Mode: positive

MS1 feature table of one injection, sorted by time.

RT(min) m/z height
16.40 586.492 1.2e2
16.40 487.385 8.9e1
16.40 411.359 8.7e1
16.40 890.682 8.0e1
16.40 626.547 7.8e1
16.40 596.613 7.1e1
16.40 931.544 6.6e1
16.40 490.435 6.1e1
16.40 706.709 4.0e1
16.41 510.489 1.3e2
16.41 660.627 8.0e1
16.41 429.308 6.9e1
16.41 368.306 5.9e1
16.41 500.509 4.6e1
16.41 704.683 4.1e1
16.41 716.686 3.7e1
16.41 529.426 1.3e2
16.41 556.455 1.3e2
16.41 477.402 1.1e2
16.41 443.334 9.8e1
16.41 877.663 9.8e1
16.41 492.443 9.3e1
16.41 546.493 8.9e1
16.41 897.586 6.5e1
16.41 555.573 4.5e1
16.42 485.382 1.2e2
16.42 634.612 1.1e2
16.42 479.423 9.9e1
16.42 616.581 8.3e1
16.42 391.294 8.3e1
16.42 545.465 8.1e1
16.42 453.401 7.9e1
16.42 555.453 7.1e1
16.42 664.667 6.2e1
16.42 674.648 6.1e1
16.42 419.347 5.8e1
16.42 717.577 4.3e1
16.43 519.461 1.1e2
16.43 582.585 1.1e2
16.43 656.570 9.7e1
16.43 449.382 8.4e1
16.43 653.578 8.3e1
16.43 408.359 7.8e1
16.43 846.652 7.6e1
16.43 426.398 6.7e1
16.43 367.304 6.5e1
16.43 568.466 6.4e1
16.43 433.349 6.3e1
16.43 412.386 5.9e1
16.43 407.334 5.1e1
16.44 620.598 1.2e2
16.44 379.304 1.2e2
16.44 628.549 1.2e2
16.44 493.444 9.8e1
16.44 435.364 8.1e1
16.44 476.412 7.2e1
16.44 434.372 5.6e1
16.44 897.600 5.6e1
16.44 630.476 5.5e1
16.44 810.550 4.2e1
16.44 352.303 3.9e1
16.44 353.295 3.7e1
16.45 636.628 1.1e2
16.45 473.363 9.7e1
16.45 593.570 9.7e1
16.45 559.472 9.4e1
16.45 447.361 9.2e1
16.45 495.453 9.0e1
16.45 596.600 8.7e1
16.45 437.374 8.7e1
16.45 627.541 8.2e1
16.45 530.450 7.8e1
16.45 511.494 7.1e1
16.45 644.609 7.1e1
16.45 558.492 6.9e1
16.45 488.403 6.4e1
16.45 389.283 4.9e1
16.46 441.358 1.2e2
16.46 273.167 9.1e1
16.46 670.591 9.1e1
16.46 686.534 7.7e1
16.46 641.545 6.8e1
16.46 399.304 6.1e1
16.46 355.295 5.0e1
16.46 420.363 4.8e1
16.46 413.277 4.5e1
16.47 487.379 1.1e2
16.47 380.326 1.0e2
16.47 452.399 1.0e2
16.47 648.631 9.5e1
16.47 459.355 9.1e1
16.47 473.373 7.7e1
16.47 698.601 6.9e1
16.47 853.567 6.4e1
16.47 377.294 6.3e1
16.47 839.587 6.1e1
16.47 384.352 4.8e1
16.47 149.025 4.4e1
16.47 760.581 4.4e1
16.47 403.309 3.9e1
16.47 561.488 1.2e2
16.47 545.458 1.0e2
16.47 802.630 9.1e1
16.47 622.621 9.0e1
16.47 422.369 8.9e1
16.47 450.401 8.6e1
16.47 809.543 7.1e1
16.47 393.318 6.4e1
16.47 667.559 6.3e1
16.47 751.558 6.3e1
16.47 624.545 6.3e1
16.47 381.324 5.0e1
16.47 795.559 4.8e1
16.47 465.336 3.6e1
16.48 477.413 7.9e1
16.48 453.406 7.1e1
16.48 712.617 6.0e1
16.48 611.497 6.0e1
16.48 795.577 6.0e1
16.48 658.631 4.6e1
16.48 484.497 3.6e1
16.49 537.511 1.1e2
16.49 449.378 1.0e2
16.49 574.527 9.5e1
16.49 504.441 7.2e1
16.49 644.489 6.8e1
16.49 486.387 5.8e1
16.50 542.432 1.3e2
16.50 510.496 1.2e2
16.50 491.425 9.7e1
16.50 457.355 6.7e1
16.50 502.417 5.9e1
16.50 355.289 5.0e1
16.50 635.630 4.5e1
16.51 563.519 1.3e2
16.51 571.470 1.2e2
16.51 526.532 7.2e1
16.51 712.628 7.0e1
16.51 497.478 6.6e1
16.51 668.603 5.1e1
16.51 541.543 4.4e1
16.51 406.342 4.3e1
16.51 322.294 4.2e1
16.51 378.311 3.5e1
16.52 549.497 1.3e2
16.52 714.581 1.2e2
16.52 455.381 9.4e1
16.52 616.466 8.9e1
16.52 541.444 7.5e1
16.52 490.423 7.2e1
16.52 377.303 7.2e1
16.52 802.617 6.9e1
16.52 402.298 5.5e1
16.52 420.356 4.6e1
16.52 215.127 3.5e1
16.53 758.595 9.5e1
16.53 765.520 7.3e1
16.53 553.549 6.8e1
16.53 664.673 6.0e1
16.53 660.500 5.8e1
16.53 674.655 5.0e1
16.53 458.359 3.6e1
16.53 543.442 1.1e2
16.53 273.167 9.5e1
16.53 581.576 8.5e1
16.53 599.496 8.4e1
16.53 512.511 7.8e1
16.53 619.582 7.2e1
16.53 624.633 6.2e1
16.53 354.286 5.7e1
16.53 398.371 4.7e1
16.53 756.636 4.4e1
16.54 670.568 1.3e2
16.54 746.585 1.2e2
16.54 435.371 8.1e1
16.54 625.534 7.0e1
16.54 715.594 6.7e1
16.54 660.638 6.3e1
16.54 368.313 6.0e1
16.54 676.666 5.8e1
16.54 725.619 4.5e1
16.55 608.593 1.3e2
16.55 423.351 1.0e2
16.55 520.478 9.1e1
16.55 425.377 8.4e1
16.55 525.512 8.1e1
16.55 448.382 6.4e1
16.55 747.569 6.1e1
16.55 382.337 5.0e1
16.55 444.340 4.8e1
16.55 470.454 4.4e1
16.55 427.392 4.4e1
16.55 385.285 4.1e1
16.56 443.337 8.8e1
16.56 587.508 8.3e1
16.56 488.395 7.6e1
16.56 721.490 6.7e1
16.56 688.522 6.6e1
16.56 728.587 5.2e1
16.57 659.526 9.4e1
16.57 517.441 8.8e1
16.57 439.391 8.0e1
16.57 498.496 6.2e1
16.57 486.395 5.7e1
16.57 672.629 5.7e1
16.57 381.317 5.4e1
16.57 457.344 5.1e1
16.57 736.470 4.9e1
16.57 678.479 3.7e1
16.58 522.496 1.3e2
16.58 324.324 1.2e2
16.58 510.486 1.2e2
16.58 559.478 1.1e2
16.58 415.302 8.2e1
16.58 437.377 8.0e1
16.58 597.506 7.4e1
16.58 367.304 6.3e1
16.58 421.350 6.2e1
16.58 729.611 5.4e1
16.58 355.293 5.2e1
16.58 672.520 5.1e1
16.58 472.386 4.3e1
16.59 626.533 1.3e2
16.59 534.494 1.2e2
16.59 735.454 1.1e2
16.59 599.514 9.0e1
16.59 501.410 8.0e1
16.59 393.311 6.7e1
16.59 555.559 5.2e1
16.59 453.332 4.9e1
16.59 431.330 3.9e1
16.59 718.537 3.7e1
16.59 542.435 1.2e2
16.59 601.509 1.2e2
16.59 605.565 1.0e2
16.59 627.523 1.0e2
16.59 671.565 8.5e1
16.59 582.591 8.3e1
16.59 629.530 8.3e1
16.59 541.434 7.0e1
16.59 595.595 6.5e1
16.59 630.483 6.2e1
16.59 742.630 5.7e1
16.59 483.453 5.6e1
16.59 471.360 5.5e1
16.59 412.379 5.3e1
16.59 392.296 4.8e1
16.59 345.238 4.1e1
16.59 395.339 3.8e1
16.60 634.618 1.1e2
16.60 452.405 1.0e2
16.60 585.490 1.0e2
16.60 366.319 9.8e1
16.60 464.418 8.0e1
16.61 615.511 1.3e2
16.61 582.494 1.1e2
16.61 591.545 1.1e2
16.61 603.540 9.7e1
16.61 624.619 8.6e1
16.61 516.430 6.7e1
16.61 699.586 6.7e1
16.61 595.504 6.2e1
16.61 512.521 5.4e1
16.61 553.435 5.2e1
16.62 571.469 1.3e2
16.62 512.417 1.2e2
16.62 628.536 1.2e2
16.62 493.435 1.1e2
16.62 584.488 1.0e2
16.62 492.444 8.3e1
16.62 540.547 8.2e1
16.62 443.329 8.0e1
16.62 411.359 7.4e1
16.62 837.592 4.3e1
16.63 507.458 1.3e2
16.63 702.555 1.2e2
16.63 684.568 7.8e1
16.63 476.405 7.1e1
16.63 658.632 5.5e1
16.64 534.488 1.1e2
16.64 588.540 1.1e2
16.64 542.427 1.1e2
16.64 537.504 1.0e2
16.64 501.393 9.6e1
16.64 624.633 7.9e1
16.64 698.591 7.3e1
16.64 661.486 7.3e1
16.64 354.291 6.1e1
16.64 696.600 5.9e1
16.64 368.310 5.9e1
16.64 711.606 5.8e1
16.64 291.253 4.6e1
16.64 772.595 4.2e1
16.65 701.577 9.3e1
16.65 102.084 6.7e1
16.65 678.674 6.6e1
16.65 633.607 5.9e1
16.65 497.472 5.7e1
16.65 787.283 5.1e1
16.65 729.589 4.6e1
16.65 583.601 4.5e1
16.65 774.290 4.2e1
16.65 359.234 4.1e1
16.65 565.538 1.1e2
16.65 435.360 7.6e1
16.65 502.409 7.5e1
16.65 749.543 7.2e1
16.65 488.397 6.8e1
16.65 554.446 5.7e1
16.65 352.300 5.0e1
16.65 470.458 4.4e1
16.65 788.315 4.4e1
16.66 450.405 1.2e2
16.66 335.275 1.1e2
16.66 648.621 9.9e1
16.66 451.395 9.2e1
16.66 609.514 7.4e1
16.66 425.379 6.5e1
16.66 789.607 4.5e1
16.66 345.242 4.3e1
16.66 416.314 3.7e1
16.67 463.401 1.1e2
16.67 622.610 1.1e2
16.67 579.556 9.0e1
16.67 461.382 8.5e1
16.67 464.407 8.4e1
16.67 540.448 7.2e1
16.67 407.333 6.3e1
16.67 476.415 6.2e1
16.67 433.349 6.1e1
16.67 434.370 4.2e1
16.68 562.528 1.2e2
16.68 463.391 1.0e2
16.68 422.356 1.0e2
16.68 453.404 8.0e1
16.68 492.435 7.5e1
16.68 795.560 4.2e1
16.69 590.561 1.2e2
16.69 415.293 1.1e2
16.69 261.147 1.1e2
16.69 507.452 9.8e1
16.69 617.476 9.6e1
16.69 515.419 6.8e1
16.69 558.497 6.5e1
16.69 460.368 6.1e1
16.69 707.491 6.0e1
16.69 500.405 5.0e1
16.69 542.562 3.6e1
16.70 448.371 8.4e1
16.70 544.470 8.3e1
16.70 805.563 8.2e1
16.70 798.608 6.5e1
16.70 354.289 6.3e1
16.70 113.133 4.8e1
16.70 349.291 4.2e1
16.70 750.547 4.1e1
16.71 519.453 9.3e1
16.71 437.370 9.3e1
16.71 455.393 9.0e1
16.71 626.543 8.7e1
16.71 397.335 8.6e1
16.71 661.500 7.0e1
16.71 476.407 6.5e1
16.71 369.313 5.4e1
16.71 513.418 8.0e1
16.71 408.354 6.7e1
16.71 389.287 4.4e1
16.71 727.604 3.7e1
16.72 702.547 1.0e2
16.72 644.607 7.3e1
16.72 597.499 6.4e1
16.72 715.591 5.1e1
16.72 723.487 4.1e1
16.73 465.405 1.1e2
16.73 599.509 9.7e1
16.73 504.437 8.3e1
16.73 555.456 6.6e1
16.73 669.566 5.7e1
16.73 621.412 4.2e1
16.73 837.611 4.2e1
16.74 571.479 1.3e2
16.74 424.368 1.2e2
16.74 496.449 1.2e2
16.74 459.348 1.1e2
16.74 593.571 8.7e1
16.74 102.091 6.3e1
16.74 471.365 5.8e1
16.74 426.396 5.7e1
16.74 533.362 5.5e1
16.74 457.348 5.4e1
16.74 369.306 5.0e1
16.74 761.589 4.1e1
16.75 591.548 1.2e2
16.75 682.584 6.6e1
16.75 367.306 6.4e1
16.75 704.702 4.1e1
16.76 586.483 1.2e2
16.76 557.456 1.1e2
16.76 523.488 1.1e2
16.76 519.459 8.6e1
